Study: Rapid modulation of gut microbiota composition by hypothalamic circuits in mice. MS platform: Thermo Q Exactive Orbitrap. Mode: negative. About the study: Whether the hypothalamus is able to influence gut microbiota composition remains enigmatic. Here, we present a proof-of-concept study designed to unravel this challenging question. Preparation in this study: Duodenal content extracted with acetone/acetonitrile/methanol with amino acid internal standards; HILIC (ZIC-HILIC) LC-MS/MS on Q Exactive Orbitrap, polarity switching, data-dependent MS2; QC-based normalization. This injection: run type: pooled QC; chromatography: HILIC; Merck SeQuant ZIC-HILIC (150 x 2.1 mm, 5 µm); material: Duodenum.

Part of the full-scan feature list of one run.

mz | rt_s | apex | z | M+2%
286.0026 | 357 | 5.8e5 | - | -
128.0705 | 357 | 2.8e5 | - | -
526.2458 | 357 | 3.4e4 | - | -
194.1043 | 357 | 2.8e4 | - | -
91.0287 | 360 | 1.2e5 | - | -
312.9990 | 360 | 8.7e4 | - | -
336.1122 | 360 | 7.2e4 | - | -
182.9981 | 364 | 2.6e5 | - | -
229.0834 | 364 | 1.1e5 | - | -
172.0276 | 364 | 5.8e4 | - | -
366.9849 | 364 | 5.5e4 | - | -
182.9240 | 364 | 5.3e4 | - | -
159.0674 | 364 | 4.6e4 | - | -
68.9958 | 367 | 7.7e5 | - | -
173.0101 | 367 | 7.3e5 | - | -
134.8663 | 367 | 5.0e5 | - | -
175.0258 | 367 | 4.3e5 | - | -
149.0465 | 367 | 3.7e5 | - | -
182.9828 | 367 | 3.6e5 | - | -
528.2630 | 367 | 3.3e5 | 1 | -
147.0310 | 367 | 3.3e5 | - | -
169.0517 | 367 | 2.8e5 | - | -
231.9319 | 367 | 2.8e5 | - | -
237.0256 | 367 | 2.7e5 | - | -
71.0139 | 367 | 2.4e5 | - | -
136.8644 | 367 | 2.3e5 | - | -
160.8431 | 367 | 2.2e5 | - | -
99.0096 | 367 | 2.2e5 | - | -
83.0255 | 367 | 1.7e5 | - | -
154.9998 | 367 | 1.7e5 | - | -
96.0099 | 367 | 1.4e5 | - | -
111.0101 | 367 | 1.4e5 | - | -
236.0052 | 367 | 1.3e5 | - | -
211.0022 | 367 | 1.3e5 | - | -
204.0341 | 367 | 1.2e5 | - | -
325.0414 | 367 | 1.1e5 | - | -
185.0231 | 367 | 9.9e4 | - | -
119.0362 | 367 | 9.9e4 | - | -
191.0204 | 367 | 9.2e4 | - | -
165.0316 | 367 | 7.5e4 | - | -
103.0048 | 367 | 7.4e4 | - | -
177.0415 | 367 | 6.0e4 | - | -
72.9932 | 367 | 6.0e4 | - | -
138.0321 | 367 | 5.8e4 | - | -
85.0299 | 367 | 5.5e4 | - | -
338.1283 | 367 | 4.9e4 | - | -
106.0058 | 367 | 4.8e4 | - | -
153.0317 | 367 | 4.7e4 | - | -
114.0210 | 367 | 4.6e4 | - | -
116.9085 | 367 | 4.3e4 | - | -
84.9912 | 367 | 4.1e4 | - | -
137.0368 | 367 | 3.6e4 | - | -
73.9707 | 367 | 3.6e4 | - | -
129.0325 | 367 | 3.3e4 | - | -
151.9999 | 367 | 3.3e4 | - | -
188.0571 | 367 | 3.2e4 | - | -
228.9025 | 367 | 3.2e4 | - | -
192.0347 | 367 | 2.5e4 | - | -
239.0443 | 370 | 6.9e5 | - | -
173.0577 | 370 | 3.6e5 | - | -
498.2893 | 370 | 2.1e5 | - | -
170.9437 | 370 | 1.3e5 | - | -
229.0097 | 370 | 8.3e4 | - | -
183.0053 | 370 | 7.7e4 | - | -
121.0308 | 370 | 5.5e4 | - | -
138.8613 | 370 | 5.5e4 | - | -
740.5238 | 370 | 5.2e4 | - | -
131.0726 | 370 | 4.5e4 | - | -
163.0623 | 370 | 4.4e4 | - | -
162.0320 | 370 | 4.1e4 | - | -
140.0114 | 370 | 3.9e4 | - | -
118.9053 | 370 | 3.5e4 | - | -
90.9854 | 370 | 3.3e4 | - | -
179.0575 | 370 | 2.9e4 | - | -
148.0251 | 370 | 2.7e4 | - | -
144.0466 | 370 | 2.2e4 | - | -
417.1194 | 373 | 7.8e5 | 1 | -
199.0386 | 373 | 7.0e5 | - | -
718.3610 | 373 | 4.8e5 | - | -
762.3885 | 373 | 4.3e5 | - | -
555.2743 | 373 | 4.2e5 | - | -
706.3138 | 373 | 2.4e5 | 1 | -
226.0574 | 373 | 2.3e5 | - | -
201.0356 | 373 | 1.8e5 | - | -
91.0275 | 373 | 1.7e5 | - | -
283.0703 | 373 | 1.6e5 | - | -
337.0392 | 373 | 1.1e5 | - | -
187.0985 | 373 | 4.6e4 | - | -
92.9755 | 373 | 4.1e4 | - | -
88.0046 | 373 | 4.0e4 | - | -
244.0939 | 377 | 7.0e4 | - | -
453.3049 | 377 | 5.0e4 | - | -
509.2881 | 380 | 7.3e4 | - | -
514.3248 | 383 | 7.4e5 | - | -
507.2733 | 383 | 2.6e5 | - | -
514.3364 | 383 | 2.5e5 | - | -
90.9814 | 383 | 1.8e5 | - | -
158.0582 | 383 | 2.9e4 | - | -
128.5745 | 386 | 4.5e5 | - | -
774.5473 | 386 | 4.0e5 | 1 | 14
216.0994 | 386 | 1.5e5 | - | -
539.1227 | 386 | 9.1e4 | - | -
513.9719 | 386 | 8.1e4 | - | -
778.5767 | 386 | 7.0e4 | - | -
71.7951 | 386 | 2.5e4 | - | -
528.2988 | 390 | 5.1e5 | 1 | -
68.9958 | 390 | 5.1e5 | - | -
746.5141 | 390 | 3.9e5 | 1 | -
182.9862 | 390 | 3.2e5 | - | -
750.5477 | 390 | 2.7e5 | 1 | -
748.5304 | 390 | 1.5e5 | 1 | -
433.2361 | 390 | 5.1e4 | - | -
483.2730 | 393 | 6.0e5 | - | -
508.2218 | 393 | 4.9e5 | - | -
722.5146 | 393 | 4.3e5 | 1 | -
885.5523 | 393 | 2.7e5 | 1 | -
168.9822 | 393 | 1.1e5 | - | -
140.9874 | 393 | 5.3e4 | - | -
94.0121 | 393 | 3.2e4 | - | -
790.5415 | 396 | 3.8e5 | 1 | -
764.5264 | 396 | 3.2e5 | - | -
762.5111 | 396 | 2.9e5 | - | -
857.5220 | 396 | 1.2e5 | 1 | -
738.5093 | 400 | 6.7e5 | 1 | -
740.5236 | 403 | 4.2e5 | - | -
139.0082 | 403 | 3.2e5 | - | -
80.9656 | 403 | 2.8e5 | - | -
313.2388 | 403 | 4.9e4 | - | -
714.5095 | 406 | 5.5e5 | 1 | -
192.0675 | 410 | 4.8e4 | - | -
515.3197 | 413 | 6.7e5 | - | -
833.5198 | 413 | 4.6e5 | 1 | -
514.3477 | 413 | 4.1e5 | - | -
861.5515 | 413 | 2.3e5 | 1 | -
514.2110 | 413 | 2.1e5 | - | -
514.5903 | 413 | 1.5e5 | - | -
496.2712 | 413 | 1.3e5 | - | -
128.8252 | 416 | 3.5e5 | - | -
287.6115 | 416 | 2.9e5 | - | -
513.9767 | 416 | 2.4e5 | - | -
271.1275 | 416 | 1.3e5 | - | -
514.6057 | 416 | 1.3e5 | - | -
79.9553 | 416 | 8.9e4 | - | -
79.9566 | 416 | 7.3e4 | - | -
375.2753 | 416 | 5.6e4 | - | -
313.0236 | 419 | 7.0e5 | - | -
706.3137 | 419 | 6.3e5 | - | -
141.0319 | 419 | 3.1e4 | - | -
528.2629 | 423 | 6.8e5 | 1 | -
71.0139 | 423 | 3.1e5 | - | -
248.0800 | 423 | 1.6e5 | - | -
194.9977 | 423 | 1.1e5 | - | -
134.8665 | 426 | 5.6e5 | - | -
135.9722 | 426 | 4.0e5 | - | -
342.2400 | 426 | 3.3e5 | - | -
457.0266 | 426 | 3.2e5 | - | -
136.8645 | 426 | 3.0e5 | - | -
257.0779 | 426 | 2.6e5 | - | -
83.0143 | 426 | 2.4e5 | - | -
227.0063 | 426 | 1.5e5 | - | -
338.9724 | 426 | 1.2e5 | - | -
292.0310 | 426 | 1.2e5 | - | -
433.2360 | 426 | 5.9e4 | - | -
182.9226 | 426 | 4.5e4 | - | -
68.9958 | 429 | 7.6e5 | - | -
86.0001 | 429 | 7.6e5 | - | -
208.9865 | 429 | 6.4e5 | - | -
320.9601 | 429 | 6.2e5 | - | -
297.0464 | 429 | 5.7e5 | - | -
210.9838 | 429 | 3.2e5 | - | -
182.9816 | 429 | 2.6e5 | - | -
263.0407 | 429 | 2.3e5 | - | -
182.9976 | 429 | 2.0e5 | - | -
276.0361 | 429 | 1.8e5 | - | -
250.0029 | 429 | 1.8e5 | - | -
147.0310 | 429 | 1.8e5 | - | -
723.4805 | 429 | 1.7e5 | 2 | -
228.9825 | 429 | 1.6e5 | - | -
337.0416 | 429 | 1.4e5 | - | -
354.9210 | 429 | 1.2e5 | - | -
279.0357 | 429 | 1.2e5 | - | -
352.9241 | 429 | 1.0e5 | - | -
409.2360 | 429 | 1.0e5 | - | -
437.2677 | 429 | 9.2e4 | - | -
63.5051 | 429 | 9.1e4 | - | -
183.0052 | 429 | 8.9e4 | - | -
124.0165 | 429 | 8.6e4 | - | -
155.8754 | 429 | 8.1e4 | - | -
162.9835 | 429 | 7.9e4 | - | -
322.9574 | 429 | 7.7e4 | - | -
255.0126 | 429 | 7.6e4 | - | -
156.0063 | 429 | 6.5e4 | - | -
293.1759 | 429 | 6.1e4 | - | -
94.0054 | 429 | 5.7e4 | - | -
221.0308 | 432 | 7.4e5 | - | -
121.0308 | 432 | 1.1e5 | - | -
127.0163 | 432 | 9.3e4 | - | -
126.0210 | 432 | 7.3e4 | - | -
229.0104 | 432 | 7.1e4 | - | -
85.0048 | 432 | 5.9e4 | - | -
